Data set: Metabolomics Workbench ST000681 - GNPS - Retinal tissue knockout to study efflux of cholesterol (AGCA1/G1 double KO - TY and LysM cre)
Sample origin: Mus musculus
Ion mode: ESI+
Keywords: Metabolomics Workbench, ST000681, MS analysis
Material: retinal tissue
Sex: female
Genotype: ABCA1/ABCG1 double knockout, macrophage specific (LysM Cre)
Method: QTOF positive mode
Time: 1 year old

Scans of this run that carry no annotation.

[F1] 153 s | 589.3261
m/e = 59.063, 337.024, 393.089, 397.201, 411.186, 469.116, 525.178, 531.272, 553.255, 581.244, 589.327
Height = 28, 6, 3, 1, 1, 2, 12, 25, 40, 54, 100

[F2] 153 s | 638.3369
m/e = 337.023, 338.027, 393.085, 394.090, 469.116, 470.120, 525.180, 526.184, 531.274, 553.257, 581.243, 582.246, 589.328, 621.309
Height = 7, 4, 7, 5, 3, 4, 11, 28, 4, 7, 26, 100, 27, 8

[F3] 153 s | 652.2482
m/e = 337.026, 338.030, 393.085, 394.091, 469.121, 470.120, 525.181, 526.186, 581.242, 582.247, 621.319, 635.292, 638.309
Height = 10, 5, 9, 7, 3, 5, 11, 35, 17, 93, 5, 4, 100

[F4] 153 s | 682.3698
m/e = 337.024, 338.028, 393.087, 394.087, 394.104, 469.118, 470.122, 525.186, 526.183, 581.249, 582.246, 589.325, 635.293, 637.308, 638.307, 682.364
Height = 6, 3, 6, 3, 2, 3, 3, 7, 24, 14, 88, 2, 10, 5, 100, 52

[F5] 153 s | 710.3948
m/e = 74.098, 296.112, 337.027, 338.029, 393.092, 394.095, 525.182, 526.180, 581.251, 582.245, 621.317, 635.295, 637.305, 637.352, 638.308, 652.314, 682.357, 682.582, 710.395
Height = 15, 2, 5, 3, 6, 4, 8, 20, 16, 85, 4, 8, 10, 2, 98, 3, 100, 2, 68

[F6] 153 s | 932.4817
m/e = 279.160, 525.185, 526.184, 581.244, 582.244, 635.285, 637.306, 638.309, 654.333, 682.365, 710.398, 932.483
Height = 3, 3, 6, 11, 20, 3, 100, 24, 69, 24, 26, 15

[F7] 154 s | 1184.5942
m/e = 119.086, 397.203, 411.181, 531.275, 548.301, 581.240, 582.248, 637.308, 638.306, 654.333, 682.362, 710.393, 932.486, 1184.602
Height = 3, 5, 2, 100, 21, 7, 3, 47, 5, 20, 5, 6, 4, 57

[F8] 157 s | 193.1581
m/e = 55.023, 55.058, 59.050, 59.056, 69.073, 93.073, 109.074, 119.084, 123.085, 123.117, 133.105, 135.119, 137.100, 151.052, 151.113, 193.161
Height = 3, 8, 8, 25, 14, 9, 2, 12, 9, 11, 21, 60, 14, 8, 5, 100

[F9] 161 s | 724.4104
m/e = 88.114, 659.288, 722.099, 724.409
Height = 15, 23, 1, 100

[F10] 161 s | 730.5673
m/e = 133.086, 177.112, 713.541, 724.410, 730.567
Height = 3, 2, 11, 79, 100

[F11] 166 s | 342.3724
m/e = 283.263, 301.141, 303.149, 325.310, 342.373
Height = 1, 53, 7, 12, 100

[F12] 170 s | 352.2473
m/e = 57.041, 59.053, 74.098, 87.045, 115.073, 133.100, 147.126, 175.135, 177.005, 203.122, 242.149, 261.120, 261.216, 264.992, 325.199, 325.225, 325.270, 325.337
Height = 8, 12, 51, 6, 6, 3, 3, 4, 3, 3, 5, 29, 9, 4, 18, 7, 100, 10

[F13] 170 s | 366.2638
m/e = 88.113, 212.238, 298.274, 325.273, 341.095, 358.295, 358.370, 366.264
Height = 100, 3, 12, 9, 4, 64, 12, 5

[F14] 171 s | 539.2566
m/e = 131.087, 159.080, 175.016, 184.073, 189.017, 231.077, 253.129, 283.264, 301.142, 307.110, 363.180, 387.241, 391.285, 413.267, 413.331, 419.232, 475.300, 483.192, 492.345, 492.398, 520.394, 539.255
Height = 5, 41, 7, 12, 2, 7, 3, 6, 5, 2, 3, 2, 11, 100, 3, 4, 4, 9, 10, 5, 2, 94

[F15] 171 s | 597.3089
m/e = 59.063, 131.084, 159.081, 175.014, 184.075, 231.078, 253.123, 283.256, 301.138, 363.169, 391.285, 413.265, 419.233, 475.303, 480.259, 483.198, 492.338, 520.384, 538.387, 539.252, 539.387, 597.309
Height = 23, 2, 15, 4, 2, 5, 2, 1, 2, 1, 4, 40, 2, 3, 1, 4, 3, 2, 16, 51, 5, 100

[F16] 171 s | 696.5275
m/e = 159.080, 309.278, 413.266, 475.303, 483.196, 538.389, 539.256, 539.393, 581.539, 597.306, 679.496, 696.523
Height = 2, 20, 19, 2, 3, 7, 29, 4, 2, 100, 6, 43

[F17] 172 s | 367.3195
m/e = 88.113, 89.118, 149.024, 209.083, 279.089, 335.297, 337.212, 337.273, 337.290, 349.328, 367.315
Height = 58, 16, 100, 3, 5, 3, 9, 6, 3, 2, 2

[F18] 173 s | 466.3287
m/e = 133.087, 149.024, 155.010, 239.149, 294.315, 301.136, 302.151, 312.328, 322.309, 337.217, 366.307, 367.221, 367.269, 367.308, 367.350, 367.371, 384.293, 384.336, 392.300, 448.313, 449.388, 466.329
Height = 9, 20, 4, 8, 33, 3, 12, 11, 4, 16, 3, 3, 35, 7, 4, 4, 9, 34, 4, 12, 10, 100

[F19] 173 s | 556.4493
m/e = 131.085, 159.080, 175.016, 231.078, 239.151, 253.120, 294.317, 312.327, 367.266, 371.224, 384.334, 392.284, 448.325, 449.389, 466.327, 466.410, 483.191, 539.254, 556.451
Height = 3, 30, 5, 6, 3, 4, 14, 7, 7, 2, 7, 2, 3, 4, 40, 5, 9, 100, 14

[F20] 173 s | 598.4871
m/e = 59.063, 133.086, 159.080, 175.015, 177.112, 231.081, 253.120, 294.319, 312.327, 367.264, 371.229, 384.335, 448.320, 466.330, 466.410, 483.194, 539.257, 556.277, 556.388, 556.450, 581.459, 598.488
Height = 6, 8, 20, 5, 4, 6, 3, 6, 3, 4, 4, 4, 4, 23, 4, 10, 91, 8, 6, 11, 26, 100

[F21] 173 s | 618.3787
m/e = 88.113, 133.084, 159.080, 177.111, 231.079, 299.300, 343.317, 367.270, 371.222, 466.328, 483.189, 539.255, 556.276, 556.376, 556.433, 556.463, 581.460, 598.315, 598.488, 618.379
Height = 18, 4, 3, 3, 2, 3, 2, 2, 3, 9, 4, 47, 5, 2, 4, 7, 28, 27, 100, 24

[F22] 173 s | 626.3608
m/e = 88.113, 299.295, 312.326, 371.227, 466.330, 483.183, 483.210, 531.287, 539.256, 556.290, 556.367, 556.454, 581.467, 598.317, 598.489, 618.381, 618.454, 626.361
Height = 32, 3, 2, 5, 9, 5, 2, 2, 57, 5, 4, 10, 23, 29, 100, 31, 4, 94

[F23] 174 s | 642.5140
m/e = 133.086, 177.107, 299.295, 466.329, 539.255, 556.270, 581.451, 581.477, 598.315, 598.486, 618.377, 618.412, 618.459, 624.381, 625.277, 625.471, 626.361, 626.521, 633.339, 633.371, 633.468, 642.513
Height = 2, 3, 4, 6, 33, 5, 9, 8, 21, 57, 16, 3, 4, 2, 3, 4, 100, 4, 10, 22, 4, 30

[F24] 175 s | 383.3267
m/e = 149.022, 279.160, 301.142, 337.227, 354.251, 354.338, 383.329
Height = 10, 2, 100, 5, 7, 4, 31

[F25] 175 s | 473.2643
m/e = 59.063, 88.112, 301.142, 309.219, 337.217, 341.181, 354.248, 354.284, 354.332, 365.326, 383.223, 383.250, 383.336, 412.178, 429.237, 429.323, 429.354, 431.392, 449.187, 449.244, 449.337
Height = 29, 5, 74, 3, 12, 4, 4, 2, 5, 3, 4, 4, 48, 2, 57, 7, 3, 2, 3, 4, 100

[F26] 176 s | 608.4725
m/e = 301.144, 309.279, 383.333, 429.238, 449.338, 478.388, 540.415, 540.439, 589.326, 591.454, 608.469
Height = 2, 26, 2, 3, 5, 6, 2, 3, 100, 8, 35

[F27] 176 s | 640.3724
m/e = 309.278, 383.331, 429.245, 449.346, 473.271, 478.384, 540.265, 540.419, 589.327, 591.444, 608.471
Height = 54, 2, 2, 4, 2, 5, 2, 2, 100, 10, 53

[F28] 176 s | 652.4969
m/e = 297.279, 301.141, 309.280, 449.328, 449.349, 478.390, 523.389, 531.275, 540.411, 589.325, 589.435, 591.451, 608.403, 608.471, 635.325, 635.475, 640.395, 640.524, 652.497
Height = 3, 2, 48, 3, 2, 4, 5, 2, 3, 100, 3, 12, 3, 56, 3, 2, 2, 5, 19

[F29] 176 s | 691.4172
m/e = 297.279, 301.141, 309.279, 413.266, 449.339, 478.396, 523.404, 540.416, 587.458, 589.327, 589.450, 591.444, 608.471, 635.314, 635.463, 640.382, 640.476, 652.372, 652.415, 652.496, 652.533, 691.414
Height = 3, 31, 47, 86, 4, 4, 4, 3, 4, 100, 3, 9, 38, 6, 6, 3, 5, 3, 3, 20, 4, 20

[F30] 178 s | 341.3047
m/e = 59.063, 149.024, 152.060, 205.090, 226.145, 256.258, 279.163, 280.097, 309.199, 309.243, 309.277, 313.141, 313.258, 313.335, 321.198, 321.318, 338.217, 338.256, 338.274, 338.302, 338.344, 341.303
Height = 95, 44, 10, 16, 7, 30, 11, 8, 10, 11, 7, 13, 9, 8, 12, 14, 86, 10, 9, 12, 100, 12

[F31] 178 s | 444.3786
m/e = 59.064, 271.203, 309.258, 313.153, 313.356, 321.187, 338.222, 338.240, 338.343, 341.101, 341.267, 341.310, 348.297, 366.311, 415.198, 415.225, 415.271, 415.323, 415.412, 427.338, 427.374, 444.381
Height = 91, 7, 4, 6, 4, 4, 14, 7, 14, 25, 5, 8, 4, 7, 17, 17, 100, 12, 8, 9, 7, 61

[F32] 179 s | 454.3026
m/e = 101.061, 301.140, 311.289, 338.228, 338.341, 341.092, 341.116, 341.268, 341.300, 398.341, 413.267, 415.185, 415.220, 415.271, 415.343, 427.313, 427.338, 427.394, 444.295, 444.334, 444.379, 454.309
Height = 4, 3, 2, 2, 7, 9, 2, 3, 3, 2, 100, 2, 9, 37, 4, 2, 3, 3, 6, 3, 35, 23

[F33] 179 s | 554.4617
m/e = 133.086, 177.113, 199.135, 223.063, 285.009, 299.062, 299.304, 301.146, 311.296, 327.205, 343.323, 355.072, 371.100, 413.264, 415.222, 415.271, 415.327, 420.185, 444.379, 454.302, 537.436, 554.466
Height = 6, 4, 5, 4, 2, 3, 3, 3, 7, 6, 3, 7, 15, 58, 3, 11, 2, 5, 13, 21, 23, 100

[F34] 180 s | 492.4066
m/e = 102.128, 149.024, 167.032, 195.121, 236.155, 250.177, 279.160, 307.107, 362.287, 363.175, 391.284, 391.339, 408.308, 408.326, 408.348, 419.235, 429.297, 464.348, 464.400, 475.291, 475.313, 475.330
Height = 56, 86, 16, 4, 3, 3, 20, 4, 2, 11, 100, 2, 9, 3, 6, 10, 2, 12, 10, 12, 2, 3

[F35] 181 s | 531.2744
m/e = 119.086, 133.065, 135.081, 177.112, 184.074, 235.149, 243.101, 261.111, 263.127, 279.161, 283.179, 307.117, 363.177, 391.285, 397.198, 411.178, 475.293, 492.342, 493.408, 510.353, 510.436, 531.273
Height = 70, 15, 2, 2, 2, 3, 3, 1, 9, 2, 3, 5, 2, 8, 9, 8, 2, 3, 32, 4, 41, 100

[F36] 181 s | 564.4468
m/e = 263.124, 307.120, 309.277, 397.201, 411.178, 419.182, 493.413, 510.438, 531.273, 531.353, 547.412, 553.254, 553.417, 564.445
Height = 3, 3, 17, 4, 4, 4, 8, 14, 63, 3, 3, 100, 2, 13

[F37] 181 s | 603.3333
m/e = 59.063, 309.282, 397.200, 411.176, 419.185, 493.408, 510.441, 531.272, 531.364, 536.344, 547.422, 553.255, 553.377, 553.414, 564.349, 564.442, 564.467, 569.230, 569.340, 569.405, 569.456, 603.327
Height = 4, 32, 4, 3, 4, 11, 11, 52, 3, 3, 9, 100, 4, 3, 2, 16, 7, 44, 4, 19, 3, 12

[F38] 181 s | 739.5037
m/e = 219.178, 309.282, 397.202, 413.260, 419.188, 435.177, 493.404, 510.430, 531.275, 547.410, 553.257, 564.354, 564.445, 564.495, 569.227, 569.308, 569.402, 569.479, 603.330, 603.418, 603.459, 739.494
Height = 4, 18, 3, 3, 3, 5, 4, 8, 38, 4, 74, 3, 14, 3, 29, 3, 10, 6, 14, 3, 4, 100

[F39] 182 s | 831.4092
m/e = 219.177, 301.145, 309.278, 397.208, 493.411, 510.427, 521.335, 531.272, 547.432, 553.255, 564.440, 564.473, 569.229, 569.391, 603.338, 739.498, 745.614
Height = 3, 4, 10, 2, 5, 4, 6, 22, 2, 54, 6, 2, 15, 11, 8, 100, 2

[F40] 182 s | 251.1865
m/e = 59.051, 62.024, 117.094, 121.028, 143.082, 149.023, 155.067, 173.074, 176.030, 216.126, 217.096, 217.107
Height = 100, 6, 8, 48, 9, 70, 5, 15, 15, 22, 22, 89

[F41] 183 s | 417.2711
m/e = 235.239, 253.252, 271.269, 326.254, 327.289, 345.299, 362.330, 380.281, 417.271
Height = 4, 16, 4, 2, 100, 47, 3, 4, 26

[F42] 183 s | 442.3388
m/e = 59.051, 133.095, 145.099, 175.128, 235.239, 251.044, 253.254, 271.263, 309.246, 326.260, 327.289, 345.301, 362.318, 362.335, 380.241, 380.291, 381.310, 399.327, 417.278, 417.327, 425.307, 442.333
Height = 3, 2, 3, 2, 3, 3, 16, 6, 2, 3, 100, 61, 5, 3, 3, 3, 4, 3, 40, 7, 16, 8

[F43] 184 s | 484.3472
m/e = 101.062, 133.086, 177.112, 239.150, 253.256, 299.292, 309.222, 327.222, 327.290, 345.299, 417.270, 425.305, 442.328, 442.348, 443.261, 449.383, 466.334, 466.412, 467.319, 484.352
Height = 3, 4, 4, 10, 3, 3, 2, 3, 27, 15, 16, 3, 4, 2, 5, 100, 2, 62, 5, 15

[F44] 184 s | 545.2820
m/e = 59.063, 165.029, 177.108, 183.040, 229.002, 239.149, 327.224, 327.292, 341.239, 345.302, 417.272, 425.311, 435.171, 443.276, 449.387, 466.411, 467.320, 484.279, 484.347, 484.386, 484.420, 484.457
Height = 6, 4, 5, 4, 5, 9, 7, 25, 4, 9, 15, 4, 15, 14, 100, 65, 12, 5, 35, 5, 4, 4

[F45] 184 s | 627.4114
m/e = 59.063, 219.175, 229.003, 301.137, 327.292, 345.300, 417.268, 435.171, 443.266, 449.384, 466.323, 466.407, 484.296, 484.346, 545.278, 545.380
Height = 6, 25, 3, 2, 6, 3, 3, 7, 5, 25, 2, 13, 3, 9, 5, 100

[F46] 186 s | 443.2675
m/e = 309.208, 323.222, 327.222, 341.239, 345.231, 351.310, 359.250, 367.282, 383.250, 395.256, 412.294, 412.345, 412.451, 426.314, 429.243, 429.290, 429.329, 443.267
Height = 3, 3, 16, 12, 7, 3, 4, 100, 6, 3, 3, 2, 13, 2, 23, 3, 4, 33

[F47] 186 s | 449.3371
m/e = 59.063, 104.992, 275.264, 309.209, 323.234, 327.221, 341.238, 345.230, 359.248, 367.281, 383.248, 389.272, 412.285, 412.450, 426.315, 429.237, 429.316, 443.198, 443.267, 443.325, 443.346, 449.335
Height = 99, 3, 3, 3, 2, 32, 22, 13, 7, 100, 7, 4, 4, 9, 2, 22, 4, 2, 38, 4, 2, 62

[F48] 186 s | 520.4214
m/e = 309.284, 327.217, 341.239, 345.228, 359.245, 367.281, 383.244, 383.300, 389.256, 412.445, 429.233, 443.209, 443.265, 443.298, 443.333, 449.292, 449.340, 476.385, 478.228, 478.320, 478.386, 520.422
Height = 15, 20, 15, 7, 6, 100, 8, 6, 8, 7, 17, 5, 28, 11, 8, 13, 73, 9, 5, 4, 28, 10

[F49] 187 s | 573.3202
m/e = 119.086, 161.131, 309.278, 327.215, 327.233, 341.236, 345.231, 359.253, 367.283, 383.256, 412.444, 429.230, 443.264, 443.298, 449.342, 476.372, 478.390, 503.401, 520.234, 520.332, 520.394, 520.427
Height = 9, 12, 35, 16, 14, 19, 17, 8, 100, 8, 7, 16, 42, 8, 84, 12, 32, 7, 8, 12, 38, 15

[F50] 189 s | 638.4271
m/e = 59.063, 219.175, 384.189, 597.399, 602.358, 638.420
Height = 5, 11, 3, 11, 100, 12

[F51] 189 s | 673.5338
m/e = 219.176, 329.243, 367.282, 384.190, 389.262, 597.401, 602.358, 638.305, 638.421, 673.535
Height = 5, 74, 13, 2, 3, 11, 100, 3, 25, 40

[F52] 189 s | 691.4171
m/e = 301.144, 329.243, 367.283, 389.263, 413.267, 597.398, 602.357, 631.504, 638.303, 638.428, 673.526, 691.422
Height = 11, 100, 17, 5, 29, 7, 77, 4, 3, 13, 50, 12

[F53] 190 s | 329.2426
m/e = 219.175, 271.265, 302.146, 302.304, 312.323, 327.081, 327.290, 329.242
Height = 4, 3, 15, 6, 3, 5, 100, 47

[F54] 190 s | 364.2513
m/e = 57.073, 71.087, 151.098, 219.173, 253.250, 254.254, 255.256, 273.261, 302.145, 302.301, 323.227, 327.079, 327.291, 328.294, 329.165, 329.200, 329.244, 329.296, 341.235, 347.268, 347.306, 359.247
Height = 6, 3, 5, 5, 5, 4, 8, 6, 19, 4, 8, 4, 100, 5, 6, 10, 69, 73, 43, 4, 46, 13

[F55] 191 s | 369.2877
m/e = 151.096, 253.249, 254.253, 255.260, 272.267, 273.272, 302.144, 302.305, 312.333, 324.328, 327.288, 328.289, 329.186, 329.243, 329.294, 341.238, 345.235, 347.309, 359.245, 364.279, 364.328, 369.289
Height = 1, 1, 1, 3, 1, 1, 3, 1, 1, 2, 21, 1, 2, 13, 20, 13, 1, 12, 4, 1, 2, 100

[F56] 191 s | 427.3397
m/e = 302.147, 327.292, 329.241, 329.294, 341.233, 347.308, 359.248, 361.278, 369.199, 369.288, 369.379, 427.338
Height = 3, 13, 9, 14, 8, 8, 3, 3, 3, 100, 2, 43

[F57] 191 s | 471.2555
m/e = 302.146, 324.329, 327.288, 329.243, 329.296, 341.239, 347.309, 359.247, 361.270, 364.273, 369.287, 369.378, 403.310, 413.265, 427.210, 427.241, 427.258, 427.291, 427.338, 471.256
Height = 1, 1, 6, 5, 6, 4, 5, 3, 3, 1, 56, 2, 1, 3, 2, 2, 1, 3, 44, 100

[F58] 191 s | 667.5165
m/e = 309.211, 323.227, 327.220, 341.237, 345.230, 359.247, 369.289, 383.245, 427.340, 471.255, 607.496, 618.330, 667.517
Height = 2, 2, 7, 8, 3, 3, 2, 3, 3, 11, 10, 100, 64

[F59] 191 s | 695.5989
m/e = 327.222, 341.234, 345.232, 351.308, 359.252, 383.249, 471.256, 580.539, 607.499, 618.330, 667.519, 695.598
Height = 21, 23, 7, 37, 6, 4, 7, 7, 17, 86, 100, 13

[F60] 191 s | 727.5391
m/e = 309.212, 327.221, 341.238, 345.230, 351.309, 359.247, 383.250, 443.269, 580.538, 607.501, 618.330, 667.518, 695.369, 695.602, 727.540
Height = 2, 9, 6, 3, 17, 2, 6, 17, 4, 11, 19, 100, 7, 5, 10

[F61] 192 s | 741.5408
m/e = 327.219, 341.237, 345.229, 351.312, 359.251, 383.249, 443.268, 580.535, 607.497, 618.329, 667.519, 668.525, 695.363, 727.545, 741.540
Height = 15, 7, 6, 5, 3, 6, 20, 2, 9, 9, 100, 2, 4, 10, 67

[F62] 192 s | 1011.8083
m/e = 327.220, 341.238, 345.236, 351.306, 383.251, 443.269, 607.498, 618.331, 667.518, 727.540, 741.543, 1011.808
Height = 5, 3, 2, 2, 3, 9, 7, 5, 100, 11, 97, 55

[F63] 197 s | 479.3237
m/e = 59.064, 88.114, 89.073, 89.117, 149.024, 341.241, 391.287, 413.266, 419.243, 443.322, 447.342, 461.391
Height = 30, 100, 3, 24, 9, 3, 11, 9, 4, 2, 2, 7
